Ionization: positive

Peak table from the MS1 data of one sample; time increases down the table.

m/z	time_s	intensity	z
460.238	604	3.5e1	-
337.228	606	3.5e1	-
111.989	606	1.6e1	-
154.987	607	1.9e1	-
416.195	607	1.5e1	-
694.343	608	4.4e1	-
497.280	608	3.6e1	-
695.362	609	2.7e1	-
731.229	609	1.9e1	-
660.317	609	1.8e1	-
367.128	610	2.3e1	2
659.323	611	4.3e1	-
731.250	613	1.7e1	1
130.015	614	1.6e1	-
390.307	614	2.9e1	-
381.246	614	2.7e1	-
158.003	615	2.8e1	-
446.236	615	1.4e1	-
139.989	615	2.6e1	-
110.022	616	3.2e1	-
476.246	617	6.6e1	-
141.961	617	5.2e1	-
111.526	617	1.8e1	-
130.970	618	3.9e1	-
360.291	618	2.2e1	-
477.254	618	1.7e1	-
701.310	619	2.1e1	-
184.983	620	2.1e1	-
143.959	620	1.7e1	-
141.964	621	3.7e1	-
695.350	621	2.1e1	-
659.313	621	3.6e1	-
381.237	622	3.0e1	-
186.955	623	3.5e1	-
111.985	623	1.6e1	-
497.272	625	7.1e1	-
158.003	625	3.3e1	-
286.106	625	1.5e1	2
497.281	625	6.6e1	-
515.291	625	4.2e1	-
128.955	625	3.5e1	-
706.287	625	3.4e1	-
366.131	625	3.2e1	-
704.272	626	3.0e1	-
705.774	626	2.7e1	-
368.125	626	3.6e1	-
115.971	626	1.7e1	-
659.322	627	7.2e1	-
415.200	627	1.4e1	-
381.245	627	3.1e1	-
702.299	627	2.6e1	-
335.243	628	6.9e1	1
520.239	628	4.8e1	-
705.280	629	4.6e1	-
128.953	629	2.6e1	-
113.969	629	5.0e1	-
139.990	630	2.7e1	-
110.024	631	2.3e1	-
262.220	631	2.0e1	-
1152.570	631	1.5e1	1
367.131	632	6.6e1	2
141.964	632	3.2e1	-
732.236	632	2.9e1	-
478.262	632	2.4e1	-
569.202	632	1.9e1	-
286.616	632	1.7e1	-
468.282	632	1.4e1	-
130.014	633	1.6e1	-
115.970	633	2.1e1	-
452.209	635	2.8e1	-
595.239	635	2.1e1	-
112.973	635	1.5e1	-
706.279	636	1.8e1	-
515.296	636	3.9e1	-
154.989	636	1.6e1	-
705.788	637	2.7e1	-
677.328	637	2.3e1	-
708.360	637	1.9e1	-
335.243	638	7.3e1	-
733.246	638	3.0e1	-
468.280	638	1.5e1	-
261.214	638	7.5e1	-
286.111	639	1.4e1	-
521.256	639	4.3e1	-
515.284	639	3.6e1	-
492.249	639	3.6e1	-
571.183	640	1.5e1	-
705.278	640	2.6e1	-
540.267	640	2.4e1	-
731.234	641	6.8e1	-
111.524	641	1.6e1	-
243.207	641	2.0e1	-
595.243	641	1.7e1	-
113.969	642	4.3e1	-
367.127	642	5.4e1	-
261.213	643	7.1e1	-
492.242	643	4.2e1	-
367.633	644	2.1e1	-
515.293	645	3.0e1	-
704.294	645	2.4e1	-
184.979	645	2.0e1	-
368.134	645	3.0e1	-
540.272	645	2.3e1	-
141.963	646	3.7e1	-
677.318	646	2.5e1	-
366.129	646	2.1e1	-
111.521	646	1.9e1	-
130.009	646	1.6e1	-
468.275	646	1.4e1	-
701.294	647	7.1e1	1
497.276	647	4.1e1	-
577.239	647	5.9e1	-
659.319	647	3.2e1	-
617.222	647	2.6e1	-
355.259	648	1.6e1	-
261.217	648	6.7e1	-
100.514	648	2.7e1	-
704.277	648	2.7e1	-
732.239	648	2.1e1	-
492.244	650	3.4e1	-
139.992	650	2.9e1	-
477.255	651	8.0e1	-
577.233	651	5.5e1	-
186.958	651	4.1e1	-
158.005	651	2.8e1	-
478.252	651	1.9e1	-
458.242	651	1.7e1	-
112.521	651	1.4e1	-
141.967	652	3.9e1	-
158.963	653	7.4e1	-
278.209	653	5.6e1	-
184.986	653	2.1e1	-
130.972	654	2.3e1	-
111.990	654	1.9e1	-
492.238	656	3.5e1	-
494.278	656	1.6e1	-
505.228	657	3.6e1	-
128.952	657	3.6e1	-
334.235	658	3.0e1	-
487.216	658	3.0e1	1
143.961	658	2.1e1	-
111.526	658	2.2e1	-
578.239	659	1.7e1	-
139.989	659	3.5e1	-
335.245	659	1.7e1	-
469.207	659	1.5e1	-
521.242	660	1.8e1	-
158.006	663	2.4e1	-
140.999	663	1.5e1	-
130.967	664	2.1e1	-
115.970	664	2.2e1	-
337.263	665	2.4e1	-
334.233	666	3.1e1	-
578.230	666	2.1e1	-
112.522	666	1.8e1	-
130.972	667	3.0e1	-
158.962	667	6.1e1	-
633.164	667	2.2e1	-
111.983	667	1.5e1	-
637.157	667	1.4e1	-
186.960	668	3.4e1	-
635.152	668	2.7e1	-
184.979	668	2.4e1	-
139.986	669	3.1e1	-
111.525	670	2.4e1	-
561.245	670	2.2e1	-
523.256	672	4.2e1	-
100.514	673	3.5e1	-
110.022	673	3.1e1	-
261.217	673	2.5e1	-
141.962	674	4.2e1	-
128.952	674	2.7e1	-
558.126	675	3.4e1	-
112.020	676	7.0e1	-
143.962	676	2.4e1	-
334.232	677	7.2e1	-
259.199	677	4.5e1	-
184.982	677	2.4e1	-
470.208	678	5.5e1	-
471.124	678	2.2e1	-
529.209	678	3.5e1	-
259.196	679	3.7e1	-
155.007	679	2.2e1	-
983.473	679	4.2e1	1
561.137	679	2.7e1	-
507.242	680	3.7e1	-
336.251	680	3.5e1	-
229.045	680	2.5e1	-
1038.391	680	1.9e1	-
955.491	680	1.9e1	-
467.093	680	1.7e1	-
113.017	680	1.4e1	-
130.970	681	1.9e1	-
635.160	681	5.6e1	-
337.258	682	5.9e1	-
580.242	682	6.3e1	-
460.259	682	4.2e1	-
997.542	682	3.0e1	-
287.616	682	3.0e1	-
186.961	682	2.5e1	-
701.328	683	3.4e1	1
240.097	683	1.6e1	-
403.120	683	1.5e1	-
452.214	683	6.2e1	-
521.962	683	2.7e1	-
596.255	683	2.4e1	-
263.225	683	2.1e1	-
143.969	683	1.7e1	-
580.250	684	7.5e1	-
596.269	684	2.4e1	-
1026.495	684	1.7e1	-
526.222	684	1.5e1	-
636.173	684	2.0e1	-
498.290	685	3.0e1	-
507.236	685	4.8e1	-
568.190	685	4.5e1	-
515.294	685	3.3e1	-
546.759	685	1.4e1	-
490.230	685	1.4e1	-
1041.486	686	2.1e1	-
158.006	686	2.0e1	-
500.240	686	2.8e1	-
431.165	686	2.4e1	-
1025.500	686	2.2e1	-
241.189	686	1.9e1	-
243.202	687	3.2e1	-
498.273	687	2.6e1	-
543.747	687	1.7e1	-
539.261	688	7.2e1	-
489.221	688	3.9e1	-
993.534	688	3.5e1	-
581.249	688	2.5e1	-
1041.457	688	2.2e1	-
469.088	688	1.7e1	-
182.966	688	1.6e1	-
1056.542	688	7.4e1	-
984.470	688	2.5e1	-
287.623	688	1.9e1	-
1056.532	689	7.2e1	-
141.963	689	4.1e1	-
1075.409	689	2.9e1	-
115.967	689	2.2e1	-
337.259	689	6.9e1	-
992.524	689	6.3e1	-
637.159	689	2.9e1	-
262.218	689	2.6e1	-
545.737	689	2.1e1	-
636.161	689	1.8e1	-
113.023	689	1.5e1	-
533.315	690	4.4e1	-
601.214	690	3.3e1	-
1026.495	690	2.1e1	-
130.970	690	1.4e1	-
539.253	690	6.5e1	-
1009.417	690	2.6e1	-
635.155	691	4.3e1	1
982.461	691	6.6e1	-
1053.538	692	5.2e1	-
544.253	692	2.9e1	-
334.231	692	4.7e1	-
553.233	692	3.6e1	-
243.207	692	3.2e1	-
502.285	692	1.6e1	-
571.212	693	3.2e1	-
128.953	693	2.2e1	-
412.194	693	4.0e1	-
1048.468	693	1.4e1	-
452.217	694	6.1e1	-
569.203	694	3.7e1	-
413.195	694	2.3e1	-
143.958	694	1.9e1	-
1011.404	694	1.7e1	-
263.229	694	1.6e1	-
460.251	694	5.0e1	-
580.242	695	4.8e1	-
1057.545	695	3.9e1	-
412.185	695	3.3e1	-
1024.509	695	3.0e1	-
559.143	695	3.0e1	-
524.239	695	2.4e1	-
540.709	695	1.8e1	-
1077.393	695	1.8e1	-
229.142	695	1.5e1	-
998.558	696	1.4e1	-
633.152	696	3.5e1	-
632.143	696	1.8e1	-
505.227	697	7.9e1	-
992.514	697	5.8e1	1
1009.409	697	3.3e1	-
287.614	697	2.1e1	-
545.747	697	1.9e1	-
511.219	697	5.1e1	-
243.207	697	3.6e1	-
1079.426	697	1.7e1	-
1076.413	697	1.5e1	-
516.293	697	1.4e1	-
158.001	698	2.0e1	-
259.200	698	5.6e1	-
533.316	698	5.0e1	-
982.462	698	5.0e1	1
506.234	698	3.2e1	-
561.134	698	3.2e1	-
558.132	698	3.0e1	-
241.190	698	2.7e1	-
637.150	698	2.0e1	-
1078.419	698	1.4e1	-
443.148	698	1.4e1	-
992.528	699	6.5e1	-
515.287	699	3.8e1	-
229.047	699	2.9e1	-
1011.418	699	2.8e1	1
839.394	699	1.8e1	-
480.269	699	7.4e1	-
431.173	699	4.5e1	-
568.191	699	4.2e1	-
1057.526	699	4.1e1	-
500.246	699	3.1e1	-
632.156	699	2.4e1	-
1054.540	699	1.8e1	-
534.175	699	1.8e1	-
620.226	699	1.6e1	-
560.141	699	1.6e1	-
287.115	700	1.9e1	-
115.970	700	1.7e1	-
522.031	700	2.4e1	-
498.290	700	2.3e1	-
1026.491	701	2.3e1	-
309.195	701	1.9e1	-
471.215	701	8.0e1	-
542.284	701	7.8e1	-
545.751	701	1.9e1	-
452.222	702	5.3e1	-
128.952	702	2.1e1	-
634.156	702	1.5e1	-
546.742	702	1.5e1	-
115.967	702	1.5e1	-
336.247	703	5.1e1	-
573.205	703	1.6e1	-
539.262	703	5.7e1	-
571.194	703	3.2e1	-
286.113	703	1.6e1	-
572.208	703	1.4e1	-
547.321	704	3.5e1	-
581.238	704	2.8e1	-
553.231	704	2.4e1	-
580.248	704	6.3e1	-
128.958	704	1.9e1	-
113.968	705	3.7e1	-
633.151	705	3.7e1	-
637.161	705	2.9e1	-
839.426	705	1.9e1	-
546.329	705	7.8e1	-
601.236	705	3.3e1	-
539.252	706	4.9e1	-
355.257	706	3.8e1	-
184.981	706	3.0e1	-
543.744	706	2.6e1	-
472.231	706	2.0e1	-
431.162	706	2.2e1	-
523.247	707	7.7e1	-
158.961	707	5.7e1	-
568.201	707	3.8e1	-
1053.521	707	1.8e1	-
286.108	707	1.6e1	-
547.338	707	2.9e1	-
280.232	708	1.9e1	-
141.959	709	3.3e1	-
115.969	709	2.5e1	-
455.182	709	1.8e1	-
337.257	710	6.5e1	-
454.268	710	4.4e1	-
158.003	710	3.0e1	-
112.523	710	2.0e1	-
110.025	710	2.4e1	-
112.519	710	1.7e1	-
158.965	711	5.2e1	-
280.227	711	2.0e1	-
561.137	711	1.4e1	-
113.967	711	3.3e1	-
523.253	712	7.0e1	-
839.443	712	2.2e1	-
487.216	712	1.6e1	-
241.881	712	1.5e1	-
433.211	713	3.6e1	-
619.251	713	2.0e1	-
471.223	713	6.1e1	-
113.020	713	1.8e1	-
280.228	714	1.8e1	-
158.962	716	4.2e1	-
580.260	716	2.6e1	-
139.995	717	3.3e1	-
597.254	717	3.2e1	-
139.988	717	3.8e1	-
182.962	717	2.0e1	-
677.332	717	1.6e1	-
840.433	717	1.5e1	-
117.968	718	1.7e1	-
597.262	718	3.8e1	-
184.986	718	2.5e1	-
158.005	718	2.1e1	-
